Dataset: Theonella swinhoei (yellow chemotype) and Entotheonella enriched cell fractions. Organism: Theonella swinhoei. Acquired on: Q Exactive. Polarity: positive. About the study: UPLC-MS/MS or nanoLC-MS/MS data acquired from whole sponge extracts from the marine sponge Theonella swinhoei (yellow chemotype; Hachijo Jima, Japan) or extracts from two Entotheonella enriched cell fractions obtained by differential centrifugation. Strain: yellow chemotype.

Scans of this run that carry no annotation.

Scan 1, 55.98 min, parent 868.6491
123.1171   20 | 133.0861   22 | 137.1324   10 | 149.0233   19 | 151.1480   7 | 157.1223   16 | 167.0558   8 | 175.1330   34 | 184.0734   26 | 191.0005   10 | 219.1742   9 | 225.0425   15 | 227.2004   25 | 233.1739   13 | 255.2318   12 | 283.2625   14 | 299.0611   18 | 300.2898   9 | 307.2628   19 | 327.2891   100 | 328.2924   24 | 355.3203   100 | 356.3240   25 | 359.0278   7 | 413.2659   7 | 439.2023   18 | 495.2656   70 | 496.2689   19 | 551.3290   32 | 552.3321   9 | 607.3972   9 | 607.5654   36 | 608.5721   22 | 685.4329   11 | 735.3826   14 | 736.3893   8

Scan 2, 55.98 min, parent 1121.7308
83.0498   34 | 89.0603   10 | 91.0583   6 | 107.0496   75 | 108.0528   4 | 113.0600   9 | 149.0597   33 | 159.0804   7 | 163.1117   100 | 164.1152   11 | 184.0733   9 | 201.0910   5 | 205.1223   21 | 219.1743   20 | 225.0426   5 | 231.1014   5 | 259.1690   6 | 299.0614   5 | 415.1748   19 | 416.1784   4 | 439.2033   6 | 457.1852   8 | 471.2377   5 | 495.2657   18 | 496.2686   6 | 513.2479   6 | 551.3287   5 | 563.2272   78 | 564.2305   27 | 569.3107   4 | 619.2897   33 | 620.2930   13 | 675.3523   16 | 676.3558   7 | 731.4147   8 | 732.4175   4

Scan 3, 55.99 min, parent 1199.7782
83.0497   10 | 89.0603   10 | 107.0495   12 | 113.0600   11 | 149.0596   10 | 163.1117   25 | 164.1151   10 | 184.0733   15 | 205.1223   10 | 206.1255   5 | 219.1743   100 | 220.1776   42 | 221.1806   9 | 264.2683   17 | 415.1747   5 | 416.1778   6 | 439.2033   5 | 495.2657   12 | 563.2272   18 | 564.2305   29 | 565.2335   23 | 566.2363   8 | 619.2901   6 | 620.2935   15 | 621.2965   13 | 622.2992   5 | 675.3514   5 | 676.3558   12 | 677.3582   12 | 678.3622   5 | 732.4185   8 | 733.4213   10 | 734.4230   5 | 921.5842   12 | 922.5872   7 | 1199.7732   28

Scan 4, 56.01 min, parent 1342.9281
383.1403   7 | 439.2029   32 | 440.2062   10 | 495.2656   100 | 496.2685   37 | 497.2716   6 | 551.3282   31 | 552.3315   12 | 553.3342   2 | 607.3908   5 | 608.3952   2

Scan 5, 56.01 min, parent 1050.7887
87.0446   3 | 89.0603   6 | 91.0583   2 | 113.0600   5 | 133.0859   2 | 149.0232   2 | 184.0732   2 | 283.2627   3 | 309.2783   3 | 383.1400   6 | 439.2027   30 | 440.2060   9 | 495.2654   100 | 496.2685   34 | 497.2715   4 | 551.3282   28 | 552.3315   11 | 607.3907   4

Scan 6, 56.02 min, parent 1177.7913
83.0497   29 | 89.0602   6 | 91.0581   7 | 107.0495   57 | 113.0600   6 | 149.0596   29 | 159.0803   7 | 163.1116   85 | 164.1150   9 | 184.0732   9 | 201.0907   5 | 203.1065   22 | 205.1222   20 | 219.1741   33 | 220.1776   5 | 225.0425   5 | 231.1013   5 | 259.1689   71 | 260.1723   16 | 299.0615   6 | 415.1744   21 | 416.1779   5 | 457.1852   7 | 471.2375   7 | 495.2647   7 | 513.2480   6 | 563.2269   100 | 564.2302   34 | 569.3099   6 | 619.2894   46 | 620.2927   18 | 675.3515   25 | 676.3550   11 | 711.2785   5 | 731.4141   14 | 732.4186   6

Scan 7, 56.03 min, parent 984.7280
149.0235   19 | 149.0447   16 | 167.0556   28 | 175.1331   14 | 184.0734   34 | 191.1429   45 | 219.1742   22 | 223.0633   21 | 225.0427   60 | 226.0433   13 | 237.0100   52 | 239.0940   16 | 285.0091   80 | 286.0095   27 | 287.0071   19 | 299.0615   100 | 300.0619   37 | 301.0591   28 | 303.0199   16 | 307.2625   17 | 355.0695   60 | 356.0698   30 | 357.0672   20 | 359.0278   84 | 360.0287   40 | 361.0261   31 | 391.0125   20 | 409.0235   68 | 439.2035   21 | 495.2657   73 | 496.2690   22 | 551.3285   40 | 552.3328   13 | 669.3146   20 | 685.4354   13 | 819.4199   19

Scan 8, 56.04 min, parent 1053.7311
89.0602   3 | 113.0600   2 | 149.0233   100 | 150.0266   7 | 167.0339   8 | 383.1400   6 | 439.2027   21 | 440.2063   7 | 495.2654   42 | 496.2686   20 | 497.2710   4 | 551.3278   7 | 552.3319   4 | 685.4349   4

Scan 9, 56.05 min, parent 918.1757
133.0860   35 | 135.1169   9 | 149.0234   77 | 157.1224   14 | 167.0341   10 | 167.0556   15 | 173.0600   9 | 175.1331   26 | 184.0733   28 | 225.0428   35 | 239.0939   12 | 239.1489   10 | 283.2636   8 | 285.0088   15 | 299.0614   41 | 300.0616   11 | 306.9067   8 | 307.2628   30 | 309.2780   14 | 313.2729   11 | 355.0697   15 | 359.0284   19 | 415.1741   13 | 439.2026   27 | 471.2365   9 | 495.2657   100 | 496.2690   33 | 547.2334   23 | 548.2370   12 | 551.3281   37 | 552.3326   11 | 607.2544   16 | 607.3924   10 | 660.5916   10 | 685.4333   8 | 733.5246   9

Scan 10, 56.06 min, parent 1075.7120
89.0602   7 | 91.0580   24 | 113.0600   6 | 149.0234   4 | 167.0554   8 | 184.0734   4 | 225.0427   7 | 239.0946   3 | 285.0091   13 | 286.0096   5 | 287.0070   4 | 299.0613   13 | 300.0621   5 | 301.0595   3 | 301.1407   6 | 355.0699   4 | 359.0277   9 | 360.0282   5 | 361.0257   4 | 383.1405   4 | 384.1436   3 | 413.2656   12 | 414.2688   3 | 439.2028   17 | 440.2064   15 | 441.2090   7 | 495.2655   40 | 496.2687   40 | 497.2719   25 | 498.2747   7 | 551.3284   7 | 552.3313   9 | 553.3347   6 | 685.4344   100 | 686.4377   44 | 687.4401   7

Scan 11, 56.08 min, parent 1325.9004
184.0732   4 | 327.0772   3 | 383.1400   14 | 384.1435   3 | 439.2028   50 | 440.2060   13 | 495.2655   100 | 496.2684   29 | 497.2714   3 | 551.3281   14 | 552.3315   4

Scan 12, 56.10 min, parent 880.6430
123.1170   5 | 133.0861   12 | 149.0234   13 | 157.1222   7 | 167.0555   7 | 175.1331   10 | 184.0735   14 | 217.1044   7 | 223.0634   4 | 225.0428   12 | 227.2006   7 | 239.0939   5 | 283.2625   4 | 285.0100   6 | 299.0614   15 | 300.0621   5 | 307.2627   10 | 313.2734   4 | 355.0696   7 | 359.0288   8 | 439.2018   6 | 474.1621   8 | 491.4265   4 | 495.2660   21 | 496.2690   7 | 530.2242   8 | 551.3297   9 | 662.3178   26 | 663.2916   6 | 718.3823   8 | 719.3595   22 | 734.3794   7 | 761.3832   6 | 762.3832   7 | 763.3781   100 | 764.3814   4

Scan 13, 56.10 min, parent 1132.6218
167.0555   37 | 184.0733   74 | 212.1028   78 | 225.0427   45 | 239.0948   39 | 241.0805   18 | 243.1087   27 | 247.1439   19 | 258.1083   60 | 259.0911   37 | 259.1685   42 | 276.1187   26 | 285.0088   56 | 299.0614   82 | 300.0620   27 | 301.0592   20 | 316.1655   30 | 323.1337   19 | 334.1759   20 | 340.1612   40 | 344.9748   21 | 355.0693   35 | 355.1234   25 | 359.0280   75 | 360.0280   27 | 361.0257   20 | 390.1623   19 | 418.9942   26 | 439.2009   20 | 453.1611   20 | 470.1879   18 | 487.2149   52 | 495.2654   100 | 496.2691   26 | 551.3287   59 | 607.3915   22

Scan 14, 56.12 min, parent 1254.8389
87.0446   3 | 89.0603   7 | 91.0583   4 | 95.0861   4 | 101.0601   2 | 105.0340   3 | 109.1015   3 | 113.0600   8 | 133.0861   3 | 149.0235   3 | 149.0597   2 | 161.0960   3 | 163.1116   5 | 167.0556   4 | 184.0733   14 | 188.0830   3 | 203.1066   23 | 204.1101   3 | 217.1586   3 | 219.1742   18 | 220.1778   2 | 225.0427   3 | 259.1690   100 | 260.1724   18 | 278.2839   3 | 285.0094   2 | 290.2834   2 | 299.0614   4 | 415.1756   2 | 439.2026   4 | 495.2657   10 | 496.2697   3 | 551.3290   2 | 563.2277   4

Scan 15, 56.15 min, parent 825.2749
173.0594   12 | 175.1330   100 | 184.0733   70 | 222.0887   28 | 225.0427   26 | 227.2004   82 | 228.2048   14 | 233.1745   50 | 255.2320   38 | 285.0088   12 | 299.0611   33 | 307.2629   50 | 308.2657   11 | 355.0706   15 | 359.0291   14 | 413.2652   18 | 439.2026   19 | 495.2661   70 | 496.2693   23 | 551.3282   35 | 552.3329   13 | 607.3883   13 | 608.2544   14 | 648.2905   12 | 662.3202   22 | 663.3187   30 | 664.3195   51 | 665.3218   24 | 666.3176   18 | 685.4356   11 | 719.3878   21 | 720.3782   19 | 763.3813   34 | 764.3818   56 | 765.3867   28 | 823.6308   12

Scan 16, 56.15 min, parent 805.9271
171.0053   4 | 175.1330   16 | 184.0733   28 | 189.0160   6 | 223.0633   3 | 225.0425   5 | 227.2003   14 | 228.2039   2 | 233.1744   8 | 255.2317   6 | 299.0613   5 | 300.0623   2 | 301.1408   31 | 302.1442   10 | 307.2627   7 | 309.2787   3 | 355.0693   3 | 359.0276   3 | 413.2660   100 | 414.2692   57 | 415.2724   11 | 439.2027   3 | 446.2930   3 | 447.2930   5 | 495.2660   9 | 496.2694   3 | 550.5573   3 | 551.3292   4 | 617.5507   3 | 685.4344   18 | 686.4387   15 | 687.4400   4 | 735.3784   3

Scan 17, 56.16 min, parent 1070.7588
149.0234   3 | 383.1405   5 | 439.2028   32 | 440.2061   9 | 495.2654   100 | 496.2686   31 | 497.2718   3 | 551.3282   25 | 552.3314   10 | 607.3918   4

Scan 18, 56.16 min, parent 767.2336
159.1171   4 | 159.1379   6 | 161.1323   4 | 167.0339   16 | 168.0784   6 | 171.1379   4 | 173.0599   4 | 173.1326   4 | 175.1330   57 | 176.1365   6 | 184.0734   100 | 185.0780   22 | 186.0777   9 | 187.0753   11 | 199.1691   8 | 225.0427   6 | 227.2003   14 | 233.1746   26 | 234.1781   4 | 255.2320   5 | 291.2173   5 | 299.0608   6 | 307.2629   10 | 341.3054   7 | 413.2659   4 | 439.2032   10 | 495.2658   51 | 496.2687   16 | 551.3289   26 | 552.3329   9 | 563.5026   7 | 577.5184   4 | 579.5349   10 | 585.4844   6 | 607.3928   7 | 751.6723   4

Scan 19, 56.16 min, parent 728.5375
157.1223   5 | 168.0783   3 | 175.1329   13 | 184.0733   3 | 225.0426   3 | 227.2004   2 | 233.1746   6 | 236.1490   18 | 237.1521   3 | 270.2788   17 | 280.2995   15 | 298.3101   28 | 299.0615   3 | 307.2629   2 | 311.2578   2 | 313.2733   4 | 316.3205   6 | 359.0278   4 | 456.3681   9 | 457.3712   4 | 470.3837   9 | 471.3869   4 | 474.3787   20 | 475.3823   10 | 476.3845   3 | 488.3941   22 | 489.3973   11 | 490.4002   2 | 532.5450   6 | 550.5557   100 | 551.5582   2 | 589.5189   8 | 726.6228   27

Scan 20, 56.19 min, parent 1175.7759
83.0497   7 | 86.0971   4 | 89.0603   8 | 91.0580   19 | 95.0860   3 | 107.0495   14 | 113.0600   9 | 149.0449   3 | 149.0596   7 | 163.1117   22 | 167.0555   11 | 177.0397   7 | 184.0733   19 | 188.0831   4 | 203.1066   26 | 204.1101   3 | 205.1222   6 | 219.1742   12 | 225.0427   10 | 239.0948   5 | 259.1691   100 | 260.1724   18 | 285.0091   12 | 299.0614   17 | 300.0619   4 | 355.0695   5 | 359.0280   11 | 415.1748   6 | 439.2033   5 | 495.2654   13 | 496.2692   4 | 551.3271   3 | 563.2272   33 | 619.2897   16 | 675.3519   9 | 731.4137   5

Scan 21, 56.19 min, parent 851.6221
123.1171   11 | 133.0861   21 | 149.0234   59 | 149.0447   11 | 157.1223   17 | 167.0555   33 | 175.1331   36 | 184.0734   31 | 223.0635   20 | 225.0425   39 | 226.0431   11 | 227.2003   15 | 233.1742   11 | 268.9777   14 | 285.0092   100 | 286.0098   47 | 287.0070   48 | 299.0615   88 | 300.0622   42 | 301.0591   38 | 307.2626   17 | 327.2890   17 | 355.0698   62 | 355.3203   16 | 356.0701   42 | 357.0681   48 | 358.0682   13 | 359.0280   79 | 360.0286   48 | 361.0261   56 | 362.0261   14 | 495.2657   29 | 551.3293   13 | 685.4340   16 | 791.4100   21 | 792.4137   12

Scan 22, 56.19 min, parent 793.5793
113.0601   6 | 115.0757   19 | 117.0913   22 | 130.1592   100 | 131.1626   11 | 133.0860   5 | 149.0234   6 | 157.1223   6 | 175.1330   11 | 184.0733   23 | 191.1430   3 | 225.0425   2 | 227.2004   20 | 228.2038   3 | 233.1746   4 | 255.2318   9 | 256.2354   2 | 283.2630   11 | 284.2661   2 | 299.0607   2 | 307.2629   3 | 311.2942   15 | 312.2976   4 | 439.2021   4 | 495.2658   12 | 496.2698   4 | 551.3300   4 | 685.4316   2 | 735.3843   2

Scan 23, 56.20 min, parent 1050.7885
81.0705   3 | 87.0446   4 | 89.0603   8 | 91.0584   3 | 95.0860   3 | 101.0602   2 | 105.0339   2 | 113.0600   7 | 133.0860   3 | 149.0234   4 | 184.0733   5 | 225.0428   3 | 299.0612   3 | 309.2784   12 | 310.2819   4 | 383.1401   5 | 389.3885   8 | 439.2028   30 | 440.2060   8 | 495.2655   100 | 496.2687   32 | 497.2722   4 | 551.3280   27 | 552.3317   10 | 607.3906   4

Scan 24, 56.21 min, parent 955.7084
133.0860   65 | 135.1168   25 | 149.0234   53 | 149.0598   29 | 157.1224   31 | 163.1118   100 | 167.0555   38 | 173.0596   19 | 175.1331   57 | 184.0735   88 | 205.1226   24 | 225.0429   75 | 227.2003   28 | 233.1747   21 | 239.0943   34 | 259.2420   20 | 278.2840   51 | 285.0091   43 | 299.0617   98 | 300.0623   28 | 301.0594   23 | 307.2631   48 | 355.0698   39 | 359.0278   52 | 439.2024   28 | 446.2938   22 | 447.2921   25 | 492.3432   19 | 495.2659   86 | 496.2684   33 | 551.3293   47 | 552.3348   20 | 563.2277   76 | 564.2299   48 | 619.2883   31 | 651.5324   26

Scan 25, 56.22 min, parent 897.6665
133.0861   29 | 149.0235   24 | 157.1224   22 | 163.1118   24 | 167.0556   14 | 175.1331   48 | 184.0735   44 | 219.1743   16 | 225.0426   29 | 227.2006   12 | 233.1746   17 | 239.0938   14 | 264.2683   20 | 278.2839   32 | 279.2650   12 | 282.2790   45 | 285.0108   17 | 296.2947   81 | 299.0618   32 | 300.2896   42 | 307.2631   24 | 309.2788   12 | 314.3054   62 | 355.0699   15 | 359.0285   18 | 439.2026   18 | 495.2658   74 | 496.2691   23 | 551.3284   38 | 552.3326   13 | 563.2275   19 | 607.3898   12 | 620.5974   43 | 621.6013   19 | 638.6086   100 | 639.6118   41

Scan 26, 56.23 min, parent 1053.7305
87.0447   2 | 89.0603   5 | 91.0581   2 | 113.0600   4 | 149.0233   100 | 150.0266   8 | 167.0339   8 | 184.0732   3 | 225.0428   2 | 299.0614   2 | 383.1403   6 | 389.3886   4 | 439.2028   22 | 440.2060   7 | 495.2654   42 | 496.2686   20 | 497.2719   4 | 551.3281   7 | 552.3315   5 | 685.4340   4

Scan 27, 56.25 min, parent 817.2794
175.1331   33 | 184.0734   85 | 221.0840   12 | 223.0636   40 | 225.0428   58 | 226.0433   13 | 227.0217   10 | 227.2002   14 | 233.1745   19 | 239.0946   41 | 255.2318   100 | 256.2352   12 | 259.2420   11 | 268.9780   11 | 285.0094   72 | 286.0095   19 | 287.0074   12 | 299.0615   91 | 300.0621   28 | 301.0594   16 | 307.2630   24 | 309.2785   91 | 310.2820   14 | 344.9751   15 | 355.0696   55 | 356.0702   19 | 357.0696   13 | 359.0281   54 | 360.0288   17 | 418.9943   10 | 426.3728   20 | 495.2661   28 | 496.2706   18 | 551.3288   14 | 552.3326   12 | 685.4348   49

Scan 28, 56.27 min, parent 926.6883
133.0861   28 | 149.0235   21 | 149.0450   15 | 157.1225   17 | 167.0557   35 | 175.1332   35 | 184.0735   37 | 223.0635   22 | 225.0429   58 | 227.2003   16 | 233.1745   14 | 239.0946   17 | 264.2682   18 | 268.9774   13 | 281.0497   11 | 285.0094   89 | 286.0098   29 | 287.0075   18 | 299.0616   100 | 300.0620   33 | 301.0593   21 | 303.0201   12 | 307.2630   17 | 355.0698   71 | 356.0703   33 | 357.0682   20 | 359.0282   93 | 360.0291   39 | 361.0262   29 | 413.2670   17 | 439.2021   13 | 478.3285   12 | 492.3447   11 | 495.2657   38 | 496.2694   11 | 551.3301   18

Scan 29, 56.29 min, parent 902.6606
225.0430   43 | 227.2000   12 | 233.1741   13 | 239.0939   17 | 285.0098   19 | 299.0614   54 | 299.2579   17 | 300.0611   14 | 305.8990   13 | 306.9060   19 | 307.2630   41 | 308.2655   12 | 323.9088   18 | 355.0696   25 | 359.0281   28 | 361.9248   16 | 439.2028   21 | 478.3264   12 | 492.3445   13 | 495.2658   100 | 496.2697   30 | 529.2227   13 | 545.2187   64 | 546.2214   31 | 547.2281   12 | 551.3286   59 | 552.3318   26 | 573.2134   18 | 605.2389   31 | 606.2408   17 | 607.3906   23 | 608.3923   12 | 625.2642   20 | 640.6160   12 | 685.4343   34 | 686.4374   17

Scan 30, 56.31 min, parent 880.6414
123.1171   7 | 133.0861   23 | 149.0234   39 | 157.1223   10 | 167.0555   8 | 173.0594   7 | 175.1332   20 | 177.1638   6 | 184.0734   27 | 207.1015   17 | 217.1045   9 | 223.0631   6 | 225.0424   18 | 227.2004   9 | 239.0936   7 | 283.2631   7 | 285.0103   9 | 299.0616   19 | 300.0624   7 | 307.2627   15 | 355.0698   9 | 359.0280   11 | 474.1611   7 | 491.4277   7 | 495.2654   22 | 530.2259   7 | 551.3283   10 | 662.3184   28 | 663.3137   10 | 718.3832   7 | 719.3605   25 | 720.3589   8 | 734.3770   8 | 735.3846   7 | 763.3784   100 | 764.3811   32

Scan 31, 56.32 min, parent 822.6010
115.0758   31 | 117.0914   33 | 119.0859   7 | 121.1015   3 | 123.1172   4 | 124.1124   11 | 133.0861   10 | 149.0235   22 | 157.1224   11 | 167.0341   4 | 175.1331   19 | 177.1639   4 | 184.0735   29 | 222.0891   100 | 225.0428   6 | 227.2005   21 | 233.1745   7 | 255.2320   11 | 283.2625   3 | 299.0611   7 | 307.2632   7 | 313.2729   4 | 341.3044   4 | 359.0279   4 | 474.1616   4 | 495.2662   9 | 662.3188   13 | 663.3195   6 | 664.3191   4 | 685.4307   4 | 718.3900   6 | 719.3704   8 | 762.3794   4 | 763.3792   23 | 764.3820   14 | 765.3841   3

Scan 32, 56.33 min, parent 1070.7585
149.0234   9 | 173.1326   2 | 285.0098   2 | 383.1409   6 | 439.2030   31 | 440.2062   8 | 495.2657   100 | 496.2687   33 | 497.2719   4 | 551.3285   31 | 552.3317   11 | 607.3912   5 | 608.3945   2

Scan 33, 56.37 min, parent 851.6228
123.1171   28 | 133.0861   37 | 137.1325   14 | 149.0234   82 | 157.1223   31 | 167.0555   36 | 175.1331   56 | 184.0734   52 | 191.0009   43 | 223.0635   22 | 225.0426   46 | 227.2004   23 | 233.1746   23 | 248.1045   20 | 255.2319   22 | 268.9771   14 | 285.0093   100 | 286.0097   48 | 287.0070   46 | 299.0615   100 | 300.0620   46 | 301.0593   39 | 307.2630   26 | 327.2887   14 | 355.0698   67 | 355.3208   14 | 356.0705   46 | 357.0679   48 | 358.0685   14 | 359.0280   83 | 360.0287   53 | 361.0264   55 | 362.0266   16 | 495.2657   24 | 685.4337   21 | 791.4116   17

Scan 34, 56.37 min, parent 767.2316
159.1380   8 | 161.1323   5 | 167.0339   27 | 171.1378   7 | 173.0594   7 | 173.1326   6 | 175.1329   88 | 176.1365   10 | 177.1635   12 | 184.0733   100 | 185.0789   27 | 186.0771   9 | 187.0751   12 | 189.1636   7 | 199.1689   12 | 225.0433   8 | 227.2003   21 | 233.1746   42 | 255.2318   7 | 291.2172   8 | 299.0620   9 | 307.2629   15 | 309.2272   6 | 341.3041   5 | 413.2660   9 | 439.2025   7 | 478.3277   6 | 495.2657   33 | 496.2697   12 | 551.3288   20 | 552.3319   8 | 563.5006   6 | 579.5352   13 | 580.5374   6 | 607.3908   6 | 765.5516   5

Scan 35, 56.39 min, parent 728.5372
157.1223   19 | 159.1380   4 | 167.0340   5 | 168.0784   100 | 175.1330   50 | 176.1363   5 | 177.1638   6 | 184.0733   9 | 223.0633   6 | 225.0424   8 | 227.2004   8 | 233.1746   26 | 236.1492   33 | 237.1523   6 | 255.2317   21 | 270.2787   10 | 280.2997   10 | 283.2630   17 | 291.2162   6 | 298.3102   21 | 299.0615   7 | 307.2631   7 | 311.2583   8 | 313.2732   14 | 359.0280   7 | 456.3683   15 | 457.3713   6 | 470.3839   19 | 471.3881   8 | 474.3789   36 | 475.3822   17 | 488.3942   48 | 489.3974   20 | 550.5562   68 | 589.5193   13 | 726.6227   50

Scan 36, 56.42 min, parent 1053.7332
81.0705   2 | 87.0447   4 | 89.0603   8 | 91.0582   4 | 95.0861   2 | 101.0602   4 | 105.0340   2 | 111.0445   2 | 113.0601   7 | 129.0548   5 | 133.0860   2 | 147.0653   4 | 149.0234   100 | 150.0267   7 | 167.0340   8 | 167.0555   2 | 184.0733   4 | 225.0427   3 | 299.0615   3 | 383.1402   5 | 389.3888   14 | 390.3922   5 | 439.2030   21 | 440.2063   7 | 495.2657   48 | 496.2690   23 | 497.2721   4 | 551.3284   33 | 552.3317   17 | 553.3353   3 | 607.3912   8 | 608.3940   5 | 685.4338   5

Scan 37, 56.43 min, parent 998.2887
149.0237   6 | 149.0448   9 | 167.0556   15 | 173.1324   5 | 184.0735   8 | 223.0635   11 | 225.0427   26 | 226.0433   6 | 239.0945   10 | 268.9774   7 | 281.0503   6 | 283.2629   14 | 284.2665   8 | 285.0093   50 | 286.0098   15 | 287.0074   8 | 299.0615   55 | 300.0619   17 | 301.0595   10 | 303.0201   8 | 344.9742   6 | 355.0697   43 | 356.0703   17 | 357.0682   11 | 359.0281   55 | 360.0286   21 | 361.0259   14 | 439.2029   24 | 440.2062   6 | 495.2659   100 | 496.2691   27 | 551.3287   60 | 552.3321   21 | 607.3916   23 | 608.3937   9 | 663.4539   5

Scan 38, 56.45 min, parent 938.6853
133.0861   75 | 135.1170   19 | 149.0235   59 | 157.1222   17 | 167.0556   34 | 173.0597   23 | 173.1323   20 | 175.1331   34 | 177.1638   29 | 184.0735   73 | 189.1638   17 | 223.0630   24 | 225.0428   86 | 226.0432   21 | 227.0215   17 | 227.2004   21 | 239.0950   32 | 285.0090   41 | 299.0616   100 | 300.0624   31 | 301.0597   23 | 307.2631   51 | 313.2734   39 | 339.2885   19 | 341.3027   16 | 344.9756   17 | 355.0696   36 | 359.0287   56 | 360.0280   16 | 361.2724   17 | 413.2677   34 | 418.9945   18 | 495.2664   55 | 496.2703   17 | 551.3303   46 | 607.3916   25

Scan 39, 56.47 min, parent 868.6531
121.1015   10 | 123.1171   39 | 133.0861   31 | 135.1169   11 | 137.1326   24 | 149.0234   100 | 151.1481   15 | 157.1224   34 | 165.1639   10 | 167.0340   14 | 175.1330   68 | 177.1638   19 | 184.0734   52 | 191.0009   71 | 209.0117   13 | 225.0429   22 | 227.2004   35 | 233.1747   24 | 235.2419   20 | 255.2321   21 | 271.2628   11 | 299.0616   25 | 307.2631   30 | 309.2786   21 | 327.2888   29 | 355.3205   45 | 356.3236   12 | 359.0284   11 | 361.2733   12 | 411.3623   10 | 412.3651   10 | 495.2661   31 | 551.3292   32 | 607.3918   21 | 607.5652   13 | 806.3905   11

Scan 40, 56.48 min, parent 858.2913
177.1638   36 | 184.0734   100 | 189.1640   18 | 222.0887   33 | 223.0636   89 | 225.0428   95 | 227.0219   20 | 227.2002   21 | 233.1746   77 | 239.0936   27 | 259.2418   25 | 269.2479   38 | 285.0091   33 | 299.0615   100 | 300.0615   20 | 307.2630   71 | 308.2666   15 | 309.2785   42 | 313.2738   15 | 355.0697   37 | 359.0279   41 | 361.2735   21 | 413.2660   42 | 414.2685   18 | 469.3275   21 | 495.2657   45 | 551.3289   50 | 551.5021   14 | 552.3318   19 | 607.3916   38 | 608.3944   17 | 663.4521   25 | 685.4318   27 | 686.4357   16 | 795.5419   14 | 853.5915   14
